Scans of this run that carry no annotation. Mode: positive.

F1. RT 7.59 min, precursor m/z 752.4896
(672.5231, 100) (673.5330, 37) (677.4802, 33) (656.5267, 16) (678.1099, 10) (655.5059, 10) (674.5338, 10) (615.4377, 8) (657.5213, 8) (211.2378, 7) (462.3058, 7) (692.4536, 7) (189.0979, 7) (191.0825, 7) (291.2087, 7) (177.1142, 6) (322.2547, 6) (255.9391, 6) (310.2763, 6) (749.5156, 6) (133.0837, 6) (228.2036, 6)

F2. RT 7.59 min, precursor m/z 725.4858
(633.4555, 100) (628.4988, 53) (629.4992, 16) (133.0857, 7) (611.4734, 6) (634.4568, 5) (137.1044, 5) (723.3631, 4) (630.5123, 4) (279.8441, 4) (249.0836, 4) (177.1089, 4) (650.4055, 4) (181.0518, 3) (251.0832, 3) (484.3204, 3) (277.0956, 3) (627.5447, 3) (705.4203, 3) (193.1078, 3) (723.5235, 3)

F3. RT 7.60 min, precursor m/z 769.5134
(677.4785, 100) (672.5226, 93) (673.5258, 47) (678.4792, 8) (674.5362, 7) (655.4933, 5) (767.4711, 4) (407.2389, 3) (289.1561, 3) (675.5228, 3) (154.0347, 3)

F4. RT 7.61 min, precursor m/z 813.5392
(716.5509, 100) (721.5028, 85) (717.5477, 35) (722.5033, 17) (718.5497, 12) (367.3358, 7) (700.5451, 6) (699.5176, 6) (309.2756, 5) (131.0888, 5) (133.0875, 4) (281.2091, 4) (301.8347, 4) (737.4784, 4) (260.0936, 4) (311.1393, 4) (699.4654, 4) (205.0792, 4) (217.0036, 4) (345.2175, 4) (612.1799, 4) (797.5103, 4)

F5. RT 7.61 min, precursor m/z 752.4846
(672.5251, 100) (673.5280, 43) (677.4791, 35) (656.5279, 18) (671.3226, 16) (674.5334, 13) (655.4927, 13) (133.0827, 9) (689.3482, 9) (657.5342, 9) (686.3297, 8) (750.4705, 7) (177.1167, 7) (190.1189, 7) (200.0173, 7) (673.3163, 7) (135.1219, 7) (224.0716, 6) (461.3611, 6) (128.9872, 6) (163.0838, 6) (188.0330, 6)

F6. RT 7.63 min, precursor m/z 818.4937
(721.5065, 100) (722.5087, 36) (723.5148, 16) (717.5568, 8) (109.1061, 5) (724.5159, 4) (718.5441, 4) (703.5054, 4) (802.5095, 4) (716.5524, 3) (463.2592, 3)

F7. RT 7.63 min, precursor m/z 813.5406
(721.5021, 100) (716.5496, 95) (717.5524, 56) (718.5586, 14) (297.2754, 12) (719.5588, 9) (721.5851, 9) (137.0950, 9) (175.1168, 8) (201.0083, 7) (811.5706, 7) (329.1614, 6) (177.1035, 6) (301.0546, 6) (501.3607, 6) (281.1592, 6) (560.2107, 6) (796.5244, 6) (203.1081, 6) (230.9296, 6) (360.0222, 6) (411.7490, 6)

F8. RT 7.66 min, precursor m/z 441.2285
(441.2259, 100) (439.3173, 41) (423.3662, 15) (203.1769, 10) (188.1333, 8) (223.1620, 8) (310.1662, 7) (107.0836, 7) (424.3709, 6) (172.1252, 6) (141.1660, 6) (391.7816, 6) (142.9406, 5) (179.1760, 5) (347.2179, 5) (355.2624, 5) (425.2109, 5) (129.0527, 5) (177.1603, 5) (311.1682, 5) (95.0903, 5) (119.0846, 5)

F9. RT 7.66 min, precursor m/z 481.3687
(481.3630, 100) (479.3493, 35) (387.2182, 11) (384.3091, 8) (207.0372, 7) (423.3558, 7) (177.0904, 7) (465.4015, 7) (467.2863, 7) (479.2263, 7) (275.1940, 7) (461.8313, 7) (479.7980, 7) (263.2036, 6) (463.8159, 6) (142.9409, 6) (176.1418, 6) (274.8049, 6) (336.2694, 6) (364.1953, 6) (381.3333, 6) (177.1115, 6)

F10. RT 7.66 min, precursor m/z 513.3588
(513.3551, 100) (327.2284, 22) (511.3383, 21) (456.3162, 19) (455.3123, 18) (493.4039, 17) (257.2491, 16) (371.2553, 15) (397.2736, 15) (283.1745, 13) (239.2393, 12) (454.2939, 11) (239.1469, 11) (453.3028, 11) (217.1196, 10) (285.1757, 10) (355.2523, 10) (313.2493, 10) (354.2415, 10) (494.4169, 9) (347.2290, 9) (149.0577, 8)

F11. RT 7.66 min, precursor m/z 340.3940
(340.3929, 100) (233.2260, 11) (294.7375, 4) (261.2301, 4) (203.1847, 4) (129.0686, 4) (105.0328, 3) (325.2719, 3) (338.2739, 3) (231.0446, 3) (234.2346, 3) (338.1079, 3) (243.2103, 3)

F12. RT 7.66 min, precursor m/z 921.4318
(921.4206, 100) (789.9887, 43) (677.9752, 42) (565.9608, 28) (177.0919, 25) (321.9287, 17) (341.9336, 13) (675.9778, 11) (545.2368, 11) (250.9110, 10) (453.9466, 10) (545.9545, 10) (678.9694, 9) (111.0445, 9) (123.0411, 9) (431.9439, 8) (454.9311, 8) (319.9327, 8) (599.2845, 8) (433.9420, 8) (451.9525, 8) (229.9233, 7)

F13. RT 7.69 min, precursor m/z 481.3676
(481.3649, 100) (479.3535, 8) (479.2169, 5) (237.1926, 4) (314.2147, 4) (347.2145, 4) (417.0637, 4) (293.2106, 4) (479.8202, 4) (241.0355, 3) (360.0151, 3) (444.3900, 3) (177.1117, 3) (215.1569, 3) (358.2067, 3) (401.1520, 3) (478.3015, 3) (135.1167, 3) (136.1262, 3) (221.7685, 3) (341.2022, 3) (393.3221, 3)

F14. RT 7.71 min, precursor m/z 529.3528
(529.3493, 100) (354.2499, 30) (353.2392, 23) (397.2688, 23) (297.2121, 22) (371.2565, 16) (287.1944, 15) (326.2591, 14) (329.2035, 13) (177.1175, 12) (265.1393, 12) (219.1346, 11) (363.2020, 11) (217.1215, 11) (471.3147, 11) (526.3420, 11) (199.0942, 10) (285.1824, 10) (480.3560, 10) (527.3437, 10) (133.0630, 10) (355.2548, 10)

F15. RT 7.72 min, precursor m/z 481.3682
(481.3652, 100) (479.3468, 9) (397.3052, 7) (178.1662, 6) (168.0107, 5) (421.2191, 5) (479.2652, 5) (339.2547, 5) (375.0351, 5) (147.0803, 5) (191.1869, 5) (231.1746, 5) (306.2167, 5) (340.2881, 5) (212.1287, 4) (247.1669, 4) (299.9864, 4) (150.0975, 4) (198.0233, 4) (241.0601, 4) (191.1072, 4) (216.9393, 4)

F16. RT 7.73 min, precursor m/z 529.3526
(529.3503, 100) (397.2661, 26) (371.2560, 24) (153.0521, 21) (353.2472, 17) (302.1842, 15) (526.3488, 15) (311.2306, 14) (229.1504, 13) (354.2502, 12) (411.2933, 12) (287.1978, 11) (301.1767, 11) (372.2596, 11) (387.2615, 11) (326.2524, 11) (437.3083, 10) (243.1693, 10) (455.3079, 10) (431.2635, 9) (479.3442, 9) (355.2617, 9)

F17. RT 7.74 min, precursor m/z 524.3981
(143.1087, 100) (125.0955, 93) (489.3594, 62) (161.1336, 56) (187.1481, 56) (147.1149, 46) (205.1975, 41) (109.1014, 38) (149.1258, 36) (521.3694, 35) (111.0779, 33) (137.1351, 33) (177.1624, 33) (142.1006, 32) (123.0772, 31) (163.1459, 31) (249.1752, 31) (150.1291, 30) (153.1329, 30) (184.1251, 30) (203.1773, 30) (162.1053, 28)

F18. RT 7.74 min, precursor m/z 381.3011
(381.2967, 100) (357.1938, 26) (337.1634, 15) (379.2804, 15) (359.1919, 13) (342.1712, 11) (362.3222, 10) (130.9955, 10) (227.0549, 9) (140.9832, 9) (153.0167, 9) (143.0014, 9) (274.1099, 8) (201.0188, 8) (179.0190, 7) (341.1757, 7) (189.0049, 7) (339.1801, 7) (366.1633, 7) (133.1226, 6) (137.9647, 6) (141.9869, 6)

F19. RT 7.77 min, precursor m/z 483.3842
(481.3616, 100) (275.0819, 9) (481.2651, 9) (207.9193, 7) (107.0867, 6) (433.3506, 6) (480.3078, 6) (137.0928, 5) (209.8099, 5) (419.2913, 5) (427.1524, 5) (105.0698, 5) (156.8780, 5) (191.1072, 5) (438.1981, 5) (467.8065, 5) (252.9327, 5) (403.0773, 5) (480.2276, 5) (94.0714, 4) (367.0580, 4) (481.1709, 4)

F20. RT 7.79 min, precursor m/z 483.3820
(483.3811, 100) (481.3631, 81) (363.2628, 6) (175.1407, 6) (227.0249, 6) (109.0668, 6) (144.9374, 6) (206.1058, 5) (208.8894, 5) (387.1598, 5) (480.3547, 5) (135.1144, 5) (164.0146, 5) (191.0963, 5) (239.1440, 5) (406.3572, 5) (450.3592, 5) (232.1036, 5) (321.2064, 5) (374.2387, 5) (151.1103, 5) (238.0783, 5)

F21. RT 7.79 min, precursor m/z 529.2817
(529.2794, 100) (363.2088, 14) (355.2568, 12) (288.2049, 12) (353.2419, 12) (165.0927, 11) (295.1611, 11) (329.2040, 11) (217.1327, 10) (371.2463, 10) (354.2526, 10) (409.3324, 10) (299.2604, 9) (265.1329, 9) (142.9353, 9) (256.1555, 9) (369.2172, 9) (228.2458, 8) (263.1246, 8) (287.2034, 8) (133.0585, 8) (143.1098, 8)

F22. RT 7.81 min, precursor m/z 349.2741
(349.2709, 100) (99.0826, 7) (347.2507, 7) (147.1140, 6) (305.2295, 6) (139.1536, 5) (179.1495, 5) (327.2131, 5) (303.1559, 5) (306.2450, 5)

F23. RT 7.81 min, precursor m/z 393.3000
(393.2969, 100) (391.3033, 17) (149.0204, 15) (353.2809, 9) (109.1021, 8) (279.1627, 7) (232.1399, 6) (185.1517, 6) (219.1117, 5) (351.2490, 5) (121.0653, 5) (216.1406, 5) (359.2533, 5) (167.1433, 5) (189.1581, 5) (331.1124, 5) (356.2975, 5) (352.2560, 5) (327.2215, 4) (377.3226, 4)

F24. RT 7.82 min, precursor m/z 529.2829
(529.2767, 100) (353.2467, 20) (142.9362, 18) (167.0688, 16) (485.2434, 15) (371.2622, 15) (287.1950, 14) (372.2604, 14) (455.3141, 14) (288.2025, 12) (331.2264, 12) (397.2679, 12) (425.3191, 12) (363.2121, 11) (388.2558, 11) (123.0367, 10) (311.2329, 10) (223.1027, 9) (258.1967, 9) (285.1640, 9) (187.1074, 9) (199.0991, 9)

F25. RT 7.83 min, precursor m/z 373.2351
(373.2321, 100) (301.2088, 16) (295.2623, 11) (267.2682, 8) (371.2694, 7) (341.3020, 6) (121.1025, 6) (204.0132, 5) (371.0149, 5) (227.0189, 5) (334.2710, 5) (161.1324, 5) (193.1576, 5) (203.1820, 5) (245.1955, 4) (285.2831, 4) (371.3910, 4) (120.9910, 4) (265.2482, 4) (296.2585, 4) (309.2755, 4) (311.2472, 4)

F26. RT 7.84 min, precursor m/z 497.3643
(497.3584, 100) (381.2735, 44) (495.3603, 30) (395.2926, 20) (439.3181, 16) (479.3545, 10) (417.2524, 10) (440.3220, 9) (413.3032, 9) (379.2598, 9) (285.1859, 8) (355.2238, 7) (423.2887, 7) (353.2560, 7) (382.2846, 7) (229.1598, 6) (143.1050, 6) (345.2445, 6) (396.2925, 6) (362.2214, 6) (424.2834, 6) (221.1619, 5)

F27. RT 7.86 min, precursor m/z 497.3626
(497.3604, 100) (381.2763, 51) (439.3161, 29) (382.2791, 14) (440.3223, 14) (495.3538, 14) (395.2895, 13) (355.2630, 12) (423.2854, 9) (413.3008, 5) (299.2226, 5) (407.2891, 5) (409.3073, 4) (396.2938, 4) (379.2535, 4) (379.2920, 4) (421.3098, 4) (383.2874, 4) (353.2358, 3) (417.2492, 3) (479.3529, 3) (480.3517, 3)

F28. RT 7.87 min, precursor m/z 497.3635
(497.3600, 100) (381.2772, 61) (439.3185, 39) (382.2806, 27) (395.2868, 13) (438.3112, 11) (440.3217, 10) (355.2638, 9) (495.3488, 6) (217.1145, 5) (298.2240, 5) (396.2923, 4) (399.2990, 4) (413.3011, 4) (423.2813, 4) (421.3072, 4) (356.2693, 3) (380.2666, 3) (461.3489, 3) (285.1857, 3) (407.2970, 3) (417.2543, 3)

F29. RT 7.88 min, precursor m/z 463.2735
(383.3113, 100) (384.3155, 24) (463.2674, 17) (173.1546, 11) (385.3166, 8) (115.1104, 7) (339.1759, 7) (461.2437, 6) (125.0950, 6) (442.3701, 6) (297.2733, 5) (117.0931, 5) (223.1444, 5) (231.1903, 5) (263.2070, 5) (421.3336, 5) (139.0388, 5) (153.1306, 5) (241.1991, 5) (270.2333, 5) (175.1275, 4) (176.1446, 4)

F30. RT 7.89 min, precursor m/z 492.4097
(143.1056, 100) (125.0955, 50) (107.0848, 18) (121.1008, 17) (165.1259, 16) (257.2294, 16) (441.3795, 13) (109.0993, 13) (305.2539, 11) (111.0797, 10) (149.1328, 10) (295.2431, 10) (95.0874, 10) (141.0906, 10) (135.1166, 9) (231.2079, 8) (241.1979, 8) (457.3600, 8) (473.3488, 8) (381.3141, 8) (489.3596, 8) (167.1434, 7)

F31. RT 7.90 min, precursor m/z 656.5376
(656.5292, 100) (639.5054, 35) (347.2200, 17) (640.5095, 16) (365.2301, 12) (309.1929, 10) (415.2505, 10) (135.0820, 10) (381.2831, 9) (653.4384, 9) (225.2580, 8) (177.1104, 7) (343.2029, 7) (357.3302, 7) (145.0505, 7) (309.2197, 7) (638.6202, 7) (265.1426, 7) (353.2419, 7) (416.2456, 7) (463.4138, 7) (132.0971, 6)

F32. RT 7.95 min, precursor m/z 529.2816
(529.2787, 100) (123.0443, 18) (439.2390, 11) (295.1471, 11) (305.0522, 7) (318.2590, 7) (329.2106, 7) (181.0705, 6) (354.2475, 6) (361.2743, 6) (217.1150, 6) (243.1945, 6) (287.1953, 6) (356.2072, 6) (397.2586, 6) (453.3170, 6) (142.9370, 6) (167.0739, 6) (167.0970, 6) (207.0858, 6) (375.2275, 6) (405.2955, 6)

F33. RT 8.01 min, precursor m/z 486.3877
(486.3848, 100) (405.3573, 40) (406.3658, 26) (256.9865, 21) (444.0943, 21) (117.1404, 20) (134.0234, 19) (356.2036, 19) (195.1230, 18) (212.1171, 18) (240.1687, 18) (326.2284, 18) (449.3764, 18) (257.2256, 17) (289.2307, 17) (291.2120, 17) (484.4474, 17) (96.0836, 17) (484.8630, 17) (135.1212, 16) (275.2369, 16) (345.2240, 16)

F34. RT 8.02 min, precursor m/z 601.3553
(135.0441, 100) (161.0962, 35) (269.1174, 21) (136.0483, 14) (295.1691, 7) (162.0994, 6) (270.1140, 5) (296.1758, 4) (163.1069, 3) (161.0599, 3) (271.1276, 3)

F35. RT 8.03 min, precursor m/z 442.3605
(442.3557, 100) (133.1044, 36) (237.2048, 29) (309.1427, 29) (152.1554, 27) (176.1261, 27) (119.0843, 26) (409.3226, 26) (211.1714, 24) (274.1364, 24) (109.1019, 23) (129.0924, 23) (193.1189, 23) (356.3051, 23) (275.2383, 22) (313.1089, 22) (361.3138, 22) (424.3604, 22) (137.1277, 21) (179.1069, 21) (258.1960, 21) (281.2194, 21)

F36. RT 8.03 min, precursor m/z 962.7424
(962.7383, 100) (623.3328, 17) (231.1923, 9) (497.3611, 7) (159.1473, 5) (576.4967, 5) (115.1094, 5) (463.3734, 5) (945.6965, 5) (349.2772, 5) (417.2136, 5) (565.7304, 5) (612.3724, 5) (209.1337, 5) (284.9391, 5) (355.2737, 5) (523.3844, 5) (646.4516, 5) (959.5271, 5) (135.0450, 4) (142.1007, 4) (261.0502, 4)

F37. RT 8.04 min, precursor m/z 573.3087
(573.3044, 100) (142.9379, 11) (470.3419, 10) (151.0362, 10) (425.3221, 9) (312.2266, 7) (225.0968, 7) (221.1175, 6) (454.3537, 6) (536.9927, 6) (212.9868, 6) (238.2562, 6) (453.3731, 6) (283.1800, 5) (301.9767, 5) (528.4957, 5) (117.9595, 5) (123.0466, 5) (131.0867, 5) (173.1179, 5) (183.1069, 5) (229.1499, 5)

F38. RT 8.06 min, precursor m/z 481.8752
(173.1517, 100) (214.1553, 64) (243.1734, 58) (383.3364, 56) (479.2403, 54) (463.3526, 53) (298.7434, 48) (299.2430, 48) (115.1112, 47) (480.3576, 47) (405.3231, 40) (117.0924, 38) (347.2828, 38) (479.3568, 37) (272.2029, 35) (291.2210, 35) (185.1409, 34) (270.7137, 30) (269.7267, 29) (250.1998, 28) (271.2112, 28) (134.1247, 27)

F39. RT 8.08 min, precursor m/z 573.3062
(573.3029, 100) (142.9392, 28) (469.3560, 13) (494.4464, 12) (179.0670, 10) (310.1992, 9) (493.3368, 9) (199.9725, 8) (269.2600, 8) (171.1147, 8) (331.2354, 8) (454.3623, 8) (537.3120, 8) (161.0894, 7) (438.8892, 7) (495.4527, 7) (543.9595, 7) (105.0718, 7) (499.3331, 7) (527.9819, 7) (537.9758, 7) (556.4388, 7)

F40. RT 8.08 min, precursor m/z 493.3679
(484.3494, 100) (493.3628, 44) (481.8733, 34) (173.1542, 32) (115.1107, 28) (272.1938, 24) (485.3474, 22) (231.1976, 21) (484.8519, 21) (482.3734, 18) (214.1527, 17) (490.8732, 15) (244.1630, 13) (405.3167, 12) (270.2135, 12) (272.7030, 12) (175.1511, 12) (301.7168, 11) (117.0919, 11) (159.1147, 10) (175.1336, 10) (490.3590, 10)

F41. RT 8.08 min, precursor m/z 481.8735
(383.3269, 100) (479.3395, 60) (233.1771, 50) (173.1551, 47) (115.1126, 42) (117.0896, 41) (481.8691, 41) (145.0978, 39) (177.0904, 35) (175.1331, 32) (273.1859, 32) (290.2527, 32) (480.3518, 32) (214.1576, 30) (289.2336, 30) (384.3283, 30) (269.7180, 29) (291.2169, 27) (384.9291, 26) (347.2784, 25) (141.1094, 24) (298.7379, 24)

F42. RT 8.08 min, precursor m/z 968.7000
(968.6911, 100) (964.7465, 12) (965.7363, 11) (513.3715, 8) (173.1545, 7) (573.2924, 7) (623.3424, 7) (963.7460, 7) (966.7425, 7) (547.4242, 5) (573.3198, 5) (249.2078, 5) (841.4963, 5) (115.1136, 5) (125.1039, 5) (295.6770, 5) (313.1862, 5) (924.2425, 4) (505.9299, 4) (576.3077, 4) (578.3837, 4) (789.9604, 4)

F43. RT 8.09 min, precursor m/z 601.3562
(135.0441, 100) (269.1182, 13) (136.0468, 12)

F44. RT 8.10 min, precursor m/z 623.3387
(623.3352, 100) (135.0446, 21) (136.0450, 10) (309.2372, 7) (450.9375, 7) (451.3260, 7) (210.1183, 7) (295.1714, 7) (107.0477, 6) (118.0784, 6) (149.1297, 6) (109.0627, 6) (142.9434, 6) (144.1105, 6) (227.2048, 6) (397.9568, 6) (309.9369, 6) (621.4206, 6) (355.2277, 5)

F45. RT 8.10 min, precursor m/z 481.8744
(383.3302, 100) (173.1542, 63) (481.8779, 44) (384.3379, 42) (231.1932, 39) (480.2357, 35) (463.3613, 27) (479.3504, 27) (241.1975, 25) (185.1383, 23) (365.2751, 22) (461.2807, 22) (479.2760, 21) (175.1245, 19) (479.2206, 19) (221.2300, 18) (411.7576, 18) (117.0858, 17) (134.1041, 17) (271.1230, 17) (299.2431, 17) (330.7545, 16)

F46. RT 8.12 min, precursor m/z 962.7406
(962.7339, 100) (623.3331, 21) (289.2338, 13) (617.3334, 12) (115.1112, 12) (945.7285, 10) (946.7136, 10) (453.7451, 9) (354.9742, 8) (373.2433, 8) (173.1550, 8) (511.2144, 8) (275.0953, 7) (497.3850, 7) (527.2853, 7) (572.5369, 7) (504.3082, 7) (174.1476, 6) (218.1241, 6) (293.1425, 6) (457.2288, 6) (563.3876, 6)

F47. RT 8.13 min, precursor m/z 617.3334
(617.3299, 100) (497.3781, 14) (537.3754, 4) (498.3844, 4) (141.1133, 3) (265.1015, 3) (455.3642, 3) (287.1472, 3) (361.2700, 3) (117.0952, 3) (391.2821, 2) (499.3736, 2) (514.3906, 2) (151.1492, 2) (245.1986, 2) (327.2096, 2) (538.4785, 2) (245.2329, 2) (344.1869, 2) (362.2592, 2) (409.0227, 2) (439.7478, 2)

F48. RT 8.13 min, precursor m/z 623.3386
(623.3347, 100) (116.0832, 10) (621.3414, 3) (482.3623, 3) (104.1121, 3) (243.1606, 3) (166.0963, 3) (320.7433, 3) (620.3397, 3) (185.1382, 3) (394.2491, 3) (222.0438, 2) (229.1417, 2) (572.8964, 2) (204.0870, 2) (206.1143, 2) (251.2345, 2) (334.2055, 2) (355.2325, 2) (538.4695, 2) (109.1042, 2) (175.0328, 2)

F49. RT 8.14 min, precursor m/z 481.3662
(481.3640, 100) (383.3293, 15) (384.3263, 11) (479.2290, 9) (479.3440, 9) (197.2268, 8) (99.0628, 8) (274.9501, 7) (435.3665, 7) (438.3064, 6) (133.0860, 6) (295.1235, 6) (394.3280, 6) (453.3173, 6) (126.0240, 6) (345.2906, 6) (349.2103, 6) (122.1067, 5) (327.2923, 5) (127.0729, 5) (371.2370, 5) (239.1470, 4)

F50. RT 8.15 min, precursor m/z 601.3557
(471.2155, 100) (189.0546, 81) (295.0968, 38) (135.0432, 36) (215.1053, 25) (472.2159, 24) (256.1095, 24) (161.0954, 20) (321.1515, 19) (161.0586, 18) (296.1009, 13) (190.0594, 10) (443.2217, 10) (473.2216, 9) (174.0661, 8) (227.1108, 7) (241.0862, 7) (136.0495, 7) (133.0649, 7) (257.1130, 6) (601.3535, 6) (281.1515, 6)

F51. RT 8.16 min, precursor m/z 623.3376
(623.3320, 100) (116.0853, 7) (620.3488, 5) (281.1861, 4) (561.8594, 4) (117.0844, 4) (577.3718, 4) (267.9307, 4) (343.3353, 4) (149.1296, 4) (199.1272, 4) (330.6928, 4) (215.0255, 3) (345.3164, 3) (415.3801, 3) (572.9172, 3) (574.8748, 3) (249.1275, 3) (336.2002, 3) (492.7664, 3) (145.0427, 3) (205.9858, 3)

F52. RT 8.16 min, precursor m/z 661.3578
(661.3557, 100) (541.4032, 22) (623.3500, 11) (265.1004, 10) (581.4464, 9) (537.3720, 7) (107.0045, 7) (149.0204, 6) (221.0720, 6) (653.4360, 6) (658.9619, 6) (659.5132, 6) (128.9512, 6) (209.1193, 6) (342.3414, 6) (432.2876, 6) (538.3864, 6) (99.1162, 6) (107.9691, 6) (177.1097, 6) (318.2521, 6) (543.3925, 6)

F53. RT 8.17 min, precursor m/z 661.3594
(661.3561, 100) (541.4086, 27) (659.4744, 9) (542.4051, 9) (650.9783, 8) (651.4686, 8) (142.9392, 7) (239.0889, 7) (259.1423, 7) (557.4056, 7) (184.8893, 7) (581.3940, 7) (207.1401, 6) (107.0887, 6) (199.1242, 6) (370.2682, 6) (622.2960, 6) (654.9561, 6) (153.1256, 5) (183.2063, 5) (243.1480, 5) (527.3236, 5)

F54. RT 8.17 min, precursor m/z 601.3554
(471.2171, 100) (135.0444, 49) (295.0952, 49) (215.1062, 47) (256.1084, 38) (472.2171, 27) (136.0488, 12) (216.1114, 12) (161.0966, 10) (159.0424, 10) (296.0983, 10) (443.2167, 9) (241.0836, 9) (200.0847, 8) (189.0536, 7) (473.2282, 7) (598.4533, 7) (257.1180, 7) (425.2026, 7) (227.1063, 6) (289.2204, 6) (553.0856, 6)

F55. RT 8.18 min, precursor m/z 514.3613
(297.2172, 100) (355.2631, 28) (397.2679, 28) (298.2237, 26) (339.2307, 20) (123.0403, 19) (514.3539, 17) (177.0918, 13) (461.4467, 10) (147.0392, 9) (271.2098, 9) (511.4431, 9) (228.2366, 8) (270.2134, 8) (272.2106, 8) (287.1948, 8) (181.0838, 8) (199.1018, 8) (255.2333, 8) (327.2453, 8) (340.2267, 8) (139.0152, 7)

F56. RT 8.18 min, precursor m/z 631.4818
(141.1141, 100) (554.4631, 29) (142.1172, 11) (629.4796, 11) (537.4401, 7) (112.0872, 7) (125.0924, 6) (149.0955, 6) (251.0295, 6) (98.0690, 6) (190.1354, 6) (591.4185, 6) (147.0440, 5) (571.7706, 5) (262.0500, 5) (309.2718, 5) (323.1367, 5) (375.2429, 5) (424.8870, 5) (431.4032, 5) (533.4430, 5) (538.4357, 5)

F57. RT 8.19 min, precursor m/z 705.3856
(705.3811, 100) (585.4336, 27) (239.0856, 7) (142.9361, 7) (587.4490, 6) (586.4384, 4) (283.1095, 4) (382.2268, 3) (603.4310, 3) (157.1172, 3) (225.1475, 3) (141.1081, 3) (180.1381, 3) (307.1951, 3) (309.0972, 3) (327.2059, 3) (357.2100, 3) (465.3072, 3) (481.3846, 3) (339.2070, 3) (363.2702, 3) (405.2917, 3)

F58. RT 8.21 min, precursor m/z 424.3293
(424.3267, 100) (359.2067, 17) (395.2287, 17) (377.2151, 16) (341.1928, 13) (397.3093, 13) (385.2833, 11) (343.1941, 9) (361.2083, 8) (130.9671, 8) (174.9881, 8) (379.2134, 8) (164.9734, 8) (339.2621, 8) (93.0733, 7) (135.1185, 7) (173.1127, 7) (201.0198, 7) (286.1419, 7) (329.1762, 7) (369.3356, 7) (421.3005, 7)

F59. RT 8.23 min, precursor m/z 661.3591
(661.3568, 100) (541.4089, 21) (239.0868, 11) (659.4861, 8) (142.9382, 8) (542.4106, 7) (557.3958, 7) (497.3861, 6) (265.0993, 6) (582.4036, 6) (309.1240, 5) (582.4783, 5) (469.3533, 4) (137.1309, 4) (155.9854, 4) (348.8538, 4) (386.3777, 4) (144.9374, 3) (151.0333, 3) (425.3136, 3) (658.5997, 3) (153.0912, 3)

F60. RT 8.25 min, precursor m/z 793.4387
(793.4366, 100) (673.4872, 30) (674.4872, 14) (692.5015, 7) (693.5019, 6) (675.4969, 5) (131.0003, 4) (371.1989, 4) (360.2680, 4) (398.9332, 4) (713.5172, 4) (141.1119, 3) (143.0837, 3) (254.8749, 3) (331.1669, 3) (441.3171, 3) (791.9237, 3) (362.2670, 3) (513.3832, 3) (604.5312, 3) (642.5101, 3) (694.5275, 3)

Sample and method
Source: Homo sapiens
MS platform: maXis
Study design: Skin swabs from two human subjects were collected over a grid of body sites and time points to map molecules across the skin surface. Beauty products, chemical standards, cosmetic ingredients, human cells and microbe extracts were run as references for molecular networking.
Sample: material: skin swab
Study: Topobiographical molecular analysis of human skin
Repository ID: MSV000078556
